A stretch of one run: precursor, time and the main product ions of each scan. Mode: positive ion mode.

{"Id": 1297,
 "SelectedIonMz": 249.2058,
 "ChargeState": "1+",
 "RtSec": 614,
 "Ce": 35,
 "moz": [115.051, 117.067, 173.055, 174.104, 175.075, 231.134],
 "intensity": [31, 12, 100, 10, 5, 6]}

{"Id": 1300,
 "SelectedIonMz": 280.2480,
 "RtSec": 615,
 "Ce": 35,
 "moz": [149.166, 167.083, 204.912, 205.988, 234.091, 235.001, 237.865, 240.084, 249.085, 263.119],
 "intensity": [33, 9, 100, 8, 8, 10, 7, 4, 5, 8]}

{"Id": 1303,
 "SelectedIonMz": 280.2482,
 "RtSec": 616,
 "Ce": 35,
 "moz": [149.113, 166.982, 204.839, 205.929, 235.011, 237.838, 240.121, 249.128, 261.007, 263.111],
 "intensity": [33, 10, 100, 7, 16, 8, 4, 7, 4, 9]}

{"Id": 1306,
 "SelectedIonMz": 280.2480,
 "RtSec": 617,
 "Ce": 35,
 "moz": [149.059, 167.083, 204.869, 206.017, 234.250, 235.135, 237.882, 249.207, 262.107, 262.948],
 "intensity": [32, 11, 100, 8, 7, 10, 8, 5, 6, 8]}

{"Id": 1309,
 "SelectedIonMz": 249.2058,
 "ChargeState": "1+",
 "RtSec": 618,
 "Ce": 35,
 "moz": [115.020, 117.101, 173.009, 174.055, 175.009, 230.936],
 "intensity": [33, 12, 100, 9, 7, 5]}

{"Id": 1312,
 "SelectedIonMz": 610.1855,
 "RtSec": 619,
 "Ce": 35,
 "moz": [221.116, 251.073, 267.025, 268.028, 281.049, 282.070, 284.931, 355.014, 356.129, 370.918],
 "intensity": [4, 3, 23, 5, 9, 3, 4, 100, 23, 6]}

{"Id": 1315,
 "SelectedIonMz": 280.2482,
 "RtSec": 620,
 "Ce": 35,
 "moz": [149.099, 166.996, 204.840, 205.956, 234.059, 235.025, 237.940, 239.008, 249.015, 262.968],
 "intensity": [30, 7, 100, 10, 5, 11, 8, 5, 9, 10]}

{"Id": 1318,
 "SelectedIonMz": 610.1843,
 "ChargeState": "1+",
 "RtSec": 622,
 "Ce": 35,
 "moz": [221.062, 267.021, 268.033, 281.072, 284.976, 355.010, 356.125, 371.037, 415.076],
 "intensity": [6, 19, 5, 9, 5, 100, 25, 3, 3]}

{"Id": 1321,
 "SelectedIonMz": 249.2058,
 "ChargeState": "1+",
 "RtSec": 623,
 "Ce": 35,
 "moz": [101.025, 115.006, 117.142, 173.061, 174.097, 175.067, 230.975],
 "intensity": [5, 32, 13, 100, 11, 7, 5]}

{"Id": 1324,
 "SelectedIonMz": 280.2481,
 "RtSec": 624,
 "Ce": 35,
 "moz": [149.110, 167.045, 204.959, 206.049, 234.094, 235.057, 237.832, 249.065, 260.933, 263.088],
 "intensity": [39, 11, 100, 12, 6, 15, 10, 8, 6, 9]}

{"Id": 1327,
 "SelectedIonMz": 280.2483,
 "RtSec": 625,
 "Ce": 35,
 "moz": [149.083, 167.109, 204.932, 205.899, 235.122, 237.792, 238.993, 249.211, 262.155, 263.028],
 "intensity": [34, 13, 100, 11, 14, 8, 5, 9, 6, 10]}

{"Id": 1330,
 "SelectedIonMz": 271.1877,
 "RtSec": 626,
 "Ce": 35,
 "moz": [207.092, 224.049, 225.121, 229.003, 229.889, 230.878, 235.113, 252.027, 253.084, 254.154],
 "intensity": [5, 6, 21, 38, 19, 100, 6, 9, 44, 11]}

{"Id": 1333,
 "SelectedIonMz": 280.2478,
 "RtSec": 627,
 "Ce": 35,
 "moz": [149.036, 167.133, 204.829, 205.902, 234.099, 235.034, 237.858, 249.127, 261.150, 263.162],
 "intensity": [37, 8, 100, 7, 4, 12, 7, 6, 5, 8]}

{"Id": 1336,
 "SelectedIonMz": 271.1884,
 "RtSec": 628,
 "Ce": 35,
 "moz": [127.003, 224.986, 225.995, 229.063, 229.978, 231.006, 246.774, 248.622, 252.137, 253.163],
 "intensity": [8, 18, 8, 32, 16, 100, 7, 10, 13, 53]}

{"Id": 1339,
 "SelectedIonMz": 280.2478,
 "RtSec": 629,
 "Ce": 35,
 "moz": [149.079, 167.071, 204.857, 205.879, 234.076, 234.971, 237.875, 249.102, 262.229, 263.035],
 "intensity": [34, 10, 100, 8, 7, 15, 12, 9, 6, 8]}

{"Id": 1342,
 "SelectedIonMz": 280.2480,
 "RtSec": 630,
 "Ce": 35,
 "moz": [149.148, 167.005, 204.944, 206.148, 234.055, 234.989, 237.833, 249.217, 262.330, 263.155],
 "intensity": [34, 15, 100, 7, 6, 13, 6, 8, 5, 7]}

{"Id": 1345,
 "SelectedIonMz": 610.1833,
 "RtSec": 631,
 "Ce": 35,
 "moz": [221.094, 267.008, 268.029, 281.042, 282.126, 284.920, 355.000, 356.039, 370.979, 576.901],
 "intensity": [4, 26, 7, 11, 2, 5, 100, 25, 5, 2]}

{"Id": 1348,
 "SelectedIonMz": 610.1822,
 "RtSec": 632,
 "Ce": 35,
 "moz": [221.151, 251.010, 267.047, 268.055, 281.020, 285.041, 355.068, 356.187, 370.872, 415.013],
 "intensity": [6, 3, 22, 4, 11, 5, 100, 30, 4, 3]}

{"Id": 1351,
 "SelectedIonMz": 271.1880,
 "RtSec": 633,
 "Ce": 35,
 "moz": [127.091, 225.097, 226.146, 228.982, 229.948, 230.927, 248.252, 252.035, 253.046, 254.008],
 "intensity": [9, 18, 9, 38, 20, 100, 9, 12, 55, 8]}

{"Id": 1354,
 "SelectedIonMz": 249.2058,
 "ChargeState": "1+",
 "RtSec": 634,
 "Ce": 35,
 "moz": [101.074, 114.972, 116.120, 117.059, 173.018, 174.067, 175.065, 231.019],
 "intensity": [5, 32, 3, 10, 100, 10, 6, 5]}

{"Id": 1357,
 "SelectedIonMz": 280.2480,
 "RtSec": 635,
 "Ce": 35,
 "moz": [149.105, 167.045, 204.875, 206.026, 234.055, 235.026, 238.007, 240.134, 249.102, 263.013],
 "intensity": [30, 10, 100, 8, 4, 10, 7, 4, 10, 9]}

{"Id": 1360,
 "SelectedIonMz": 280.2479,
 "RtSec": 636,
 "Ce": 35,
 "moz": [149.131, 166.990, 204.917, 206.036, 234.104, 235.023, 237.894, 240.097, 249.218, 263.078],
 "intensity": [41, 11, 100, 11, 6, 12, 7, 5, 10, 13]}

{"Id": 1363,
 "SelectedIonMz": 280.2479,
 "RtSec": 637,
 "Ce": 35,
 "moz": [149.037, 167.086, 204.871, 206.026, 233.969, 235.001, 238.051, 249.114, 261.148, 262.996],
 "intensity": [39, 10, 100, 10, 6, 13, 6, 8, 6, 9]}

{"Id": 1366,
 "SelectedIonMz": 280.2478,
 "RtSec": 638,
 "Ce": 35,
 "moz": [149.036, 167.110, 204.880, 206.004, 235.040, 237.954, 238.976, 249.042, 261.098, 262.991],
 "intensity": [36, 12, 100, 8, 12, 6, 6, 9, 5, 8]}

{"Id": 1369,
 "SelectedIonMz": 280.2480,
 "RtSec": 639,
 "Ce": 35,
 "moz": [149.110, 166.984, 204.970, 206.027, 234.231, 235.071, 239.074, 249.087, 263.120, 264.968],
 "intensity": [46, 14, 100, 11, 11, 12, 7, 11, 13, 6]}

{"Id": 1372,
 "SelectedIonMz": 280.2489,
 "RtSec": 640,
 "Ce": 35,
 "moz": [149.135, 166.970, 204.870, 205.976, 234.149, 235.083, 237.946, 239.117, 249.077, 262.976],
 "intensity": [37, 12, 100, 8, 5, 13, 8, 6, 9, 11]}

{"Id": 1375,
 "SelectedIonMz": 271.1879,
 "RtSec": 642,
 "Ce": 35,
 "moz": [85.165, 127.056, 224.927, 226.047, 227.195, 228.984, 230.023, 230.998, 252.252, 253.191],
 "intensity": [10, 8, 25, 7, 12, 18, 21, 100, 8, 43]}

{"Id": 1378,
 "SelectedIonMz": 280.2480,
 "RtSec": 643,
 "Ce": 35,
 "moz": [149.104, 167.035, 204.849, 205.986, 234.134, 235.009, 237.882, 249.083, 261.153, 263.041],
 "intensity": [31, 10, 100, 9, 6, 10, 8, 7, 4, 10]}

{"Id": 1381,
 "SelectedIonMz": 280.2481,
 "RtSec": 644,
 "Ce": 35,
 "moz": [149.127, 167.089, 204.936, 205.954, 235.187, 238.002, 240.052, 249.166, 262.099, 263.038],
 "intensity": [43, 13, 100, 11, 12, 8, 6, 9, 5, 7]}

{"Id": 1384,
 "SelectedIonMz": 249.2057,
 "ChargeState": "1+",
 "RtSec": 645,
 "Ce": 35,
 "moz": [101.058, 115.050, 117.081, 173.051, 174.112, 174.993, 230.969],
 "intensity": [5, 34, 12, 100, 8, 6, 5]}

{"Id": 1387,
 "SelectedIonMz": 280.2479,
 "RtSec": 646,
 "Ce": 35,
 "moz": [148.997, 166.961, 204.826, 205.886, 234.094, 235.029, 237.851, 249.145, 262.974, 265.114],
 "intensity": [34, 12, 100, 10, 5, 11, 6, 7, 7, 5]}

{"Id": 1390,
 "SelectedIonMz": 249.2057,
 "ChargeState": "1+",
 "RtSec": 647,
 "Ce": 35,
 "moz": [101.108, 115.050, 117.074, 133.079, 173.035, 174.103, 175.041, 231.020],
 "intensity": [6, 31, 12, 2, 100, 11, 8, 5]}

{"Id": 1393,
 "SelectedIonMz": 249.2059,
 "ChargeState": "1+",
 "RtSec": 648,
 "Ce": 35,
 "moz": [101.096, 115.051, 117.061, 172.988, 174.046, 174.979, 230.991],
 "intensity": [6, 33, 14, 100, 9, 7, 6]}

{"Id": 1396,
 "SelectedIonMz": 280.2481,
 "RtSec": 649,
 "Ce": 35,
 "moz": [149.005, 167.018, 204.894, 205.936, 234.260, 235.218, 237.974, 238.980, 249.182, 263.085],
 "intensity": [34, 13, 100, 11, 8, 14, 9, 5, 9, 9]}

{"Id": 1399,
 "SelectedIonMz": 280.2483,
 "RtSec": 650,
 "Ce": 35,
 "moz": [149.030, 166.964, 204.865, 205.988, 234.056, 235.022, 237.778, 249.043, 263.037, 265.115],
 "intensity": [30, 11, 100, 7, 7, 11, 7, 7, 10, 4]}

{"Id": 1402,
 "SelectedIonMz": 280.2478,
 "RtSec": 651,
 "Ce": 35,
 "moz": [149.123, 167.073, 204.847, 205.964, 234.040, 235.049, 237.955, 248.989, 261.050, 263.101],
 "intensity": [36, 16, 100, 8, 5, 13, 10, 8, 5, 11]}

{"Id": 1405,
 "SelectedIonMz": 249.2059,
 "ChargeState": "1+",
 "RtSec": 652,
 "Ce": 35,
 "moz": [101.039, 114.994, 117.134, 172.990, 174.054, 174.990, 230.987],
 "intensity": [6, 30, 11, 100, 11, 6, 5]}

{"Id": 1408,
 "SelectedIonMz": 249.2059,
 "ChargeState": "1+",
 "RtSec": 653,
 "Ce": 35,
 "moz": [115.008, 115.981, 117.046, 173.044, 174.181, 175.159, 231.061],
 "intensity": [31, 2, 12, 100, 8, 5, 5]}

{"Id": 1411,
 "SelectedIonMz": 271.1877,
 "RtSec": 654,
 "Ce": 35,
 "moz": [127.177, 224.915, 226.091, 229.063, 229.983, 230.958, 246.844, 248.804, 252.365, 253.223],
 "intensity": [18, 25, 14, 32, 25, 100, 12, 13, 30, 43]}

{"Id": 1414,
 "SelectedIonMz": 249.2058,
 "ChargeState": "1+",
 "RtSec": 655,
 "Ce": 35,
 "moz": [115.065, 116.111, 117.068, 173.017, 174.109, 174.960, 231.042],
 "intensity": [31, 3, 13, 100, 8, 7, 4]}

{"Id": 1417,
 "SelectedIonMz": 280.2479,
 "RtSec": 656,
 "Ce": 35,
 "moz": [149.017, 167.059, 204.836, 205.890, 234.045, 234.990, 237.888, 249.107, 261.017, 262.995],
 "intensity": [39, 11, 100, 9, 7, 18, 6, 10, 6, 7]}

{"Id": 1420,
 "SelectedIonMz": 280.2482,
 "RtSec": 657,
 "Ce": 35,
 "moz": [149.074, 167.005, 204.869, 205.913, 234.091, 235.127, 237.778, 249.188, 261.104, 263.087],
 "intensity": [36, 11, 100, 10, 7, 12, 9, 8, 6, 8]}

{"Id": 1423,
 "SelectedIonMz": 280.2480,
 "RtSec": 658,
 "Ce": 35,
 "moz": [149.057, 167.049, 204.868, 205.916, 234.010, 235.081, 237.906, 249.028, 262.120, 263.100],
 "intensity": [31, 12, 100, 11, 7, 10, 8, 7, 4, 6]}

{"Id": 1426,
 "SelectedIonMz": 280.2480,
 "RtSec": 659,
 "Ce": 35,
 "moz": [148.984, 167.083, 204.860, 205.933, 234.100, 235.054, 237.893, 239.002, 249.023, 262.956],
 "intensity": [30, 13, 100, 11, 6, 12, 10, 5, 8, 10]}

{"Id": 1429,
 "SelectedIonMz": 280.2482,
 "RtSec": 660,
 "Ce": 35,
 "moz": [149.106, 167.001, 204.871, 205.849, 234.044, 235.015, 237.961, 249.086, 263.081, 265.148],
 "intensity": [41, 12, 100, 9, 5, 10, 8, 8, 6, 5]}

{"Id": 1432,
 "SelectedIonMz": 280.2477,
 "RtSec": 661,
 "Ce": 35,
 "moz": [149.105, 167.069, 204.982, 205.921, 234.269, 235.149, 237.928, 249.069, 261.019, 263.027],
 "intensity": [45, 16, 100, 12, 8, 11, 7, 8, 6, 10]}

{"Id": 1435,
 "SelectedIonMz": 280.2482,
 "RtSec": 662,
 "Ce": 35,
 "moz": [148.972, 167.005, 204.889, 205.896, 234.097, 235.044, 237.861, 240.018, 248.913, 262.841],
 "intensity": [33, 11, 100, 8, 4, 11, 8, 5, 9, 11]}

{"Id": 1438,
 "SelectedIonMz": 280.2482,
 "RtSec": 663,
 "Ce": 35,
 "moz": [149.019, 167.051, 204.822, 205.974, 234.087, 235.108, 237.747, 249.041, 260.923, 262.939],
 "intensity": [36, 11, 100, 9, 6, 10, 6, 8, 4, 9]}

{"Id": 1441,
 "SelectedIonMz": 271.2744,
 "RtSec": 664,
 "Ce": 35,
 "moz": [225.112, 226.181, 227.091, 229.077, 229.967, 230.991, 252.055, 253.071, 254.100, 254.999],
 "intensity": [17, 6, 10, 31, 21, 100, 14, 43, 11, 8]}

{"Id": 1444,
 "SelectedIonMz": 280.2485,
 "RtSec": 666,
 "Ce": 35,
 "moz": [149.004, 167.088, 204.814, 205.798, 234.158, 235.048, 237.864, 249.058, 261.095, 263.082],
 "intensity": [33, 11, 100, 12, 9, 9, 5, 8, 5, 7]}

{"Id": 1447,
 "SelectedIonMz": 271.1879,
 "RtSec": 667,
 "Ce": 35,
 "moz": [225.106, 226.081, 227.213, 229.131, 229.971, 230.993, 246.858, 248.810, 253.153, 254.180],
 "intensity": [13, 7, 6, 19, 25, 100, 6, 9, 39, 15]}

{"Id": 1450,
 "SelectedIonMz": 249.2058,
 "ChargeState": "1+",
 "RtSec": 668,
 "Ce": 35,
 "moz": [101.014, 114.965, 173.031, 174.075, 175.069, 231.251],
 "intensity": [5, 33, 100, 9, 10, 3]}

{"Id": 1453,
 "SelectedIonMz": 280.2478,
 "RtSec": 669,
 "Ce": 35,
 "moz": [149.039, 167.072, 204.877, 206.014, 235.045, 237.953, 249.141, 261.043, 262.117, 262.998],
 "intensity": [34, 11, 100, 10, 12, 6, 9, 4, 4, 8]}

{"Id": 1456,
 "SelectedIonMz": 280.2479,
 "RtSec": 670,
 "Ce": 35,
 "moz": [149.017, 166.952, 204.883, 205.946, 234.046, 235.026, 237.841, 249.139, 263.077, 265.012],
 "intensity": [30, 7, 100, 9, 5, 9, 7, 6, 7, 4]}

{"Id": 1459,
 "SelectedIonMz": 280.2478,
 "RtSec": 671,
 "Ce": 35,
 "moz": [149.097, 167.078, 204.873, 205.933, 234.033, 234.992, 237.805, 240.083, 248.991, 262.969],
 "intensity": [38, 12, 100, 10, 5, 15, 10, 5, 9, 10]}

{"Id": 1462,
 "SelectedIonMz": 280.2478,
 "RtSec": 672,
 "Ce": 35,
 "moz": [149.140, 150.125, 167.037, 204.861, 205.933, 235.098, 237.800, 249.122, 261.066, 263.017],
 "intensity": [33, 4, 14, 100, 9, 14, 6, 10, 6, 8]}

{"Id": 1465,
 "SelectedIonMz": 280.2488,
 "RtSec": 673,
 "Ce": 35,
 "moz": [149.065, 167.001, 204.861, 205.901, 235.111, 237.957, 249.135, 261.025, 263.033, 265.018],
 "intensity": [36, 14, 100, 9, 11, 6, 10, 5, 10, 5]}

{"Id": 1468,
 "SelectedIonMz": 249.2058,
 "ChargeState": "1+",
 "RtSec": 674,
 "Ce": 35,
 "moz": [101.139, 114.968, 117.160, 173.002, 174.091, 175.011, 230.967],
 "intensity": [5, 30, 10, 100, 12, 7, 6]}

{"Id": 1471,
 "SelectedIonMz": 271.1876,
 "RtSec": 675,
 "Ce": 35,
 "moz": [127.011, 135.153, 224.119, 225.096, 226.155, 228.896, 229.916, 230.933, 253.108, 254.062],
 "intensity": [7, 6, 6, 17, 7, 33, 15, 100, 45, 6]}

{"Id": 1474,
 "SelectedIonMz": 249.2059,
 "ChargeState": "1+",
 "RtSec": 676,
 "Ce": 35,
 "moz": [101.064, 115.009, 117.151, 173.020, 174.087, 175.052, 230.976],
 "intensity": [5, 30, 13, 100, 8, 8, 4]}

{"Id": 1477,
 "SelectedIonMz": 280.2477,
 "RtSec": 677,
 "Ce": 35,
 "moz": [149.099, 150.084, 167.081, 204.869, 205.973, 235.030, 248.999, 261.013, 262.034, 262.943],
 "intensity": [40, 5, 13, 100, 12, 15, 8, 6, 5, 11]}

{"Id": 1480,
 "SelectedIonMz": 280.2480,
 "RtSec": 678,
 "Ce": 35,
 "moz": [149.048, 167.044, 204.865, 205.859, 234.050, 235.123, 237.786, 249.041, 260.856, 262.936],
 "intensity": [33, 13, 100, 10, 5, 11, 11, 5, 5, 7]}

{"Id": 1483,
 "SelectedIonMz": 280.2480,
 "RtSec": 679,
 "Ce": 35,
 "moz": [149.042, 167.065, 204.881, 205.936, 233.168, 234.116, 235.031, 237.958, 249.051, 263.079],
 "intensity": [35, 10, 100, 9, 5, 6, 11, 5, 8, 8]}

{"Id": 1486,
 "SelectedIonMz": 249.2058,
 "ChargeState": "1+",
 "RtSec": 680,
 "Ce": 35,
 "moz": [115.013, 116.031, 117.067, 173.018, 174.090, 175.002, 230.951],
 "intensity": [29, 3, 13, 100, 11, 6, 5]}

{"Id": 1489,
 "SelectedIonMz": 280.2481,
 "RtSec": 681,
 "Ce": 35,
 "moz": [149.007, 167.030, 204.846, 205.903, 234.091, 234.990, 238.843, 249.039, 262.914, 265.044],
 "intensity": [33, 9, 100, 9, 6, 11, 6, 9, 9, 5]}

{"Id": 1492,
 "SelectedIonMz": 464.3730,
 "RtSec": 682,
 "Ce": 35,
 "moz": [223.258, 268.840, 349.871, 418.860, 419.917, 421.804, 422.994, 444.912, 445.838, 446.812],
 "intensity": [6, 6, 5, 100, 7, 6, 8, 10, 35, 29]}

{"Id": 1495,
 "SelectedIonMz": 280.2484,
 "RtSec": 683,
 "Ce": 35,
 "moz": [149.006, 167.075, 204.889, 206.027, 234.255, 235.043, 237.830, 249.082, 262.268, 263.046],
 "intensity": [35, 14, 100, 11, 8, 11, 9, 8, 5, 8]}

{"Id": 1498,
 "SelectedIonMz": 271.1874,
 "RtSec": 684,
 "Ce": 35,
 "moz": [127.094, 225.029, 228.899, 230.016, 230.933, 246.942, 248.815, 252.198, 253.049, 255.043],
 "intensity": [6, 21, 25, 22, 100, 6, 9, 7, 43, 7]}

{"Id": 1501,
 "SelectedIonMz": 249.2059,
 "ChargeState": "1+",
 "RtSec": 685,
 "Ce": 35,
 "moz": [101.067, 114.973, 116.082, 117.059, 173.017, 174.078, 175.092, 230.938],
 "intensity": [5, 30, 3, 11, 100, 9, 7, 6]}

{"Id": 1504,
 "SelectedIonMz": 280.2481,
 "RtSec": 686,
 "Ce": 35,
 "moz": [149.098, 167.072, 204.844, 205.758, 234.093, 235.050, 237.853, 239.035, 249.167, 263.044],
 "intensity": [31, 15, 100, 8, 4, 11, 8, 3, 8, 8]}

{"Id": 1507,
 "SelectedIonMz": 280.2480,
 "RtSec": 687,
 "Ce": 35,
 "moz": [149.112, 167.023, 204.228, 204.955, 206.069, 233.846, 235.009, 238.948, 249.041, 263.028],
 "intensity": [44, 15, 11, 100, 9, 6, 17, 6, 8, 10]}

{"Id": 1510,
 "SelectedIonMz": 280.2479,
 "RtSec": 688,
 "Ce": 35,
 "moz": [149.046, 166.980, 204.940, 205.955, 233.934, 235.070, 237.975, 240.004, 249.198, 261.152],
 "intensity": [40, 12, 100, 10, 6, 12, 7, 4, 7, 5]}

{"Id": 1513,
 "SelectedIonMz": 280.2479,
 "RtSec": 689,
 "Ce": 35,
 "moz": [149.126, 167.071, 204.873, 205.900, 233.970, 234.972, 237.968, 248.998, 261.996, 263.040],
 "intensity": [35, 11, 100, 8, 6, 12, 8, 9, 5, 11]}

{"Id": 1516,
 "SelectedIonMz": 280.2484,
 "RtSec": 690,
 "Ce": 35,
 "moz": [149.168, 150.157, 166.950, 204.866, 205.984, 234.154, 235.019, 237.763, 239.022, 249.074],
 "intensity": [41, 4, 9, 100, 12, 5, 12, 7, 4, 7]}

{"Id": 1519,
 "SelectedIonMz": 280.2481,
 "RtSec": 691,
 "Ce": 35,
 "moz": [149.117, 167.008, 204.884, 205.873, 233.041, 235.009, 238.013, 249.150, 261.001, 262.996],
 "intensity": [39, 15, 100, 10, 4, 15, 7, 9, 6, 9]}

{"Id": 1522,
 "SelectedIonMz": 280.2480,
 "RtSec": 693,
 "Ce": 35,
 "moz": [149.083, 167.086, 204.902, 205.928, 234.156, 235.093, 237.889, 249.153, 261.102, 262.986],
 "intensity": [38, 9, 100, 11, 6, 11, 6, 10, 4, 10]}

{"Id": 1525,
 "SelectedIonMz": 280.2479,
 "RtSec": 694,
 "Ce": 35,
 "moz": [149.024, 167.010, 204.833, 205.925, 234.162, 235.039, 237.880, 249.115, 261.990, 262.914],
 "intensity": [38, 13, 100, 11, 6, 14, 8, 6, 4, 8]}

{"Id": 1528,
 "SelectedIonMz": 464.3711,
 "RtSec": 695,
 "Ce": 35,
 "moz": [343.255, 417.132, 417.929, 418.990, 419.877, 421.914, 422.801, 445.892, 446.873, 447.714],
 "intensity": [4, 14, 6, 100, 15, 4, 16, 56, 30, 4]}

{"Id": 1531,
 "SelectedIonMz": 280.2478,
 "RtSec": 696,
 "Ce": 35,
 "moz": [149.099, 166.988, 204.869, 205.904, 234.097, 234.986, 237.979, 249.273, 261.091, 263.042],
 "intensity": [35, 9, 100, 12, 5, 12, 6, 5, 5, 9]}

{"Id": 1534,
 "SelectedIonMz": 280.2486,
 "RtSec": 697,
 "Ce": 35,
 "moz": [149.117, 167.041, 204.883, 205.888, 234.076, 235.014, 237.774, 249.102, 261.073, 263.137],
 "intensity": [35, 13, 100, 8, 6, 10, 6, 10, 5, 10]}

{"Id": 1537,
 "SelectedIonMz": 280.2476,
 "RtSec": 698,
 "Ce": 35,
 "moz": [149.054, 167.060, 204.835, 205.827, 234.082, 235.141, 237.901, 249.093, 261.071, 263.000],
 "intensity": [36, 11, 100, 9, 5, 12, 6, 7, 5, 9]}

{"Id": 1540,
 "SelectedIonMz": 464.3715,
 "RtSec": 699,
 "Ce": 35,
 "moz": [396.976, 417.061, 418.393, 419.025, 420.169, 427.275, 440.488, 445.865, 446.947, 448.082],
 "intensity": [4, 16, 19, 100, 19, 4, 4, 40, 37, 6]}

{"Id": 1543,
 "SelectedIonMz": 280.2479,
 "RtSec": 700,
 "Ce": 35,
 "moz": [149.117, 167.038, 204.833, 205.934, 234.191, 235.093, 237.894, 249.148, 261.183, 263.088],
 "intensity": [28, 10, 100, 8, 6, 10, 7, 8, 5, 6]}

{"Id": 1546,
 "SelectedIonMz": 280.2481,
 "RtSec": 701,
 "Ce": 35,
 "moz": [149.074, 167.035, 204.240, 204.889, 205.834, 234.094, 235.091, 237.875, 249.027, 263.042],
 "intensity": [44, 12, 9, 100, 9, 7, 11, 12, 9, 11]}

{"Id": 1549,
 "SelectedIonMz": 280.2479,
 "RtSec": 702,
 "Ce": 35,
 "moz": [149.015, 167.108, 204.843, 206.016, 234.117, 235.035, 237.928, 240.054, 249.155, 263.063],
 "intensity": [36, 12, 100, 13, 7, 8, 8, 5, 9, 5]}

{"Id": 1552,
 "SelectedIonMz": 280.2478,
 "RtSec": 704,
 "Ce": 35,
 "moz": [149.117, 167.057, 204.869, 205.890, 233.927, 234.965, 237.874, 249.220, 261.044, 263.014],
 "intensity": [41, 11, 100, 12, 5, 13, 5, 7, 5, 11]}

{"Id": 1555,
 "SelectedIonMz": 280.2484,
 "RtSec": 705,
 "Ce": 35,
 "moz": [149.024, 167.021, 204.902, 205.982, 235.032, 237.994, 249.107, 261.110, 263.048, 265.136],
 "intensity": [43, 8, 100, 10, 14, 6, 7, 8, 9, 6]}

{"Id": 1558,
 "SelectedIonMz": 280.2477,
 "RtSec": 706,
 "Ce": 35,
 "moz": [149.106, 167.034, 204.872, 205.953, 233.997, 235.115, 237.853, 249.128, 260.915, 263.043],
 "intensity": [32, 11, 100, 7, 6, 11, 5, 7, 4, 7]}

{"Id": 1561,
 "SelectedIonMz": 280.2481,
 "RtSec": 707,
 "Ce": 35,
 "moz": [149.144, 167.037, 204.886, 205.919, 233.936, 235.014, 238.066, 249.128, 262.958, 265.100],
 "intensity": [37, 11, 100, 8, 6, 11, 8, 6, 9, 5]}

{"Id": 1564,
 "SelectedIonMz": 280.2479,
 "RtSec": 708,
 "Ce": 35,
 "moz": [149.031, 167.051, 204.868, 205.922, 234.081, 235.062, 237.762, 240.111, 249.195, 263.063],
 "intensity": [33, 9, 100, 8, 5, 7, 6, 5, 7, 6]}

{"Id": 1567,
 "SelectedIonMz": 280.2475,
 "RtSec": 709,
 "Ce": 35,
 "moz": [149.090, 167.030, 204.897, 205.893, 234.028, 234.968, 237.834, 249.096, 263.066, 265.161],
 "intensity": [32, 15, 100, 11, 5, 9, 8, 7, 7, 5]}

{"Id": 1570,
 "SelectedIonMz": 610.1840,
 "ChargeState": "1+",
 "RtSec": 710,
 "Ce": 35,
 "moz": [221.052, 250.926, 266.951, 267.974, 281.091, 282.074, 284.979, 355.008, 356.138, 370.961],
 "intensity": [7, 3, 24, 6, 12, 3, 4, 100, 24, 4]}

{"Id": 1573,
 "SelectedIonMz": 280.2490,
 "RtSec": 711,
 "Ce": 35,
 "moz": [149.054, 167.051, 204.884, 205.888, 235.030, 237.778, 239.963, 249.078, 261.047, 263.030],
 "intensity": [37, 13, 100, 12, 13, 7, 4, 7, 4, 8]}

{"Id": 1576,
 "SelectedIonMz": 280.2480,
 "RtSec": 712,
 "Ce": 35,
 "moz": [149.022, 167.051, 204.875, 205.867, 234.027, 235.082, 237.894, 249.105, 261.060, 263.058],
 "intensity": [36, 8, 100, 8, 6, 12, 8, 6, 4, 11]}

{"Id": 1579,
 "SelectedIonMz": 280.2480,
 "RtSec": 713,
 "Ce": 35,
 "moz": [149.048, 167.087, 204.869, 205.945, 234.144, 235.063, 237.787, 249.096, 260.868, 262.958],
 "intensity": [27, 10, 100, 7, 4, 12, 8, 7, 6, 9]}

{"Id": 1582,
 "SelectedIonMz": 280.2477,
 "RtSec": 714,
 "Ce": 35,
 "moz": [149.098, 167.078, 204.853, 205.851, 234.068, 235.144, 237.890, 238.927, 249.028, 262.988],
 "intensity": [31, 11, 100, 9, 5, 10, 5, 4, 8, 7]}

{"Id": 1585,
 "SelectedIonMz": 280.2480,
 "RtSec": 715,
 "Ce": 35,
 "moz": [149.110, 167.002, 204.815, 205.990, 234.226, 235.144, 237.835, 238.946, 249.090, 263.145],
 "intensity": [31, 12, 100, 11, 6, 14, 7, 6, 9, 9]}

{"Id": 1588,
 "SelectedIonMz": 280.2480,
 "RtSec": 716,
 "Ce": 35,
 "moz": [149.005, 167.054, 204.835, 205.893, 234.232, 235.077, 237.878, 248.951, 261.874, 262.974],
 "intensity": [36, 10, 100, 7, 6, 10, 11, 6, 4, 10]}

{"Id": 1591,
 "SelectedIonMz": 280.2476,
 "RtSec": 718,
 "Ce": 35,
 "moz": [149.024, 167.117, 204.881, 205.905, 235.051, 237.965, 238.979, 249.163, 261.059, 263.104],
 "intensity": [33, 10, 100, 6, 10, 5, 4, 7, 5, 7]}

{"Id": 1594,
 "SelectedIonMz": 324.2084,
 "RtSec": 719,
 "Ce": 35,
 "moz": [212.194, 268.158, 269.179, 279.092, 283.066],
 "intensity": [4, 100, 16, 32, 6]}

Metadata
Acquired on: LTQ-FT (Thermo Fisher Scientific)
Sample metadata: a blank or control run
Data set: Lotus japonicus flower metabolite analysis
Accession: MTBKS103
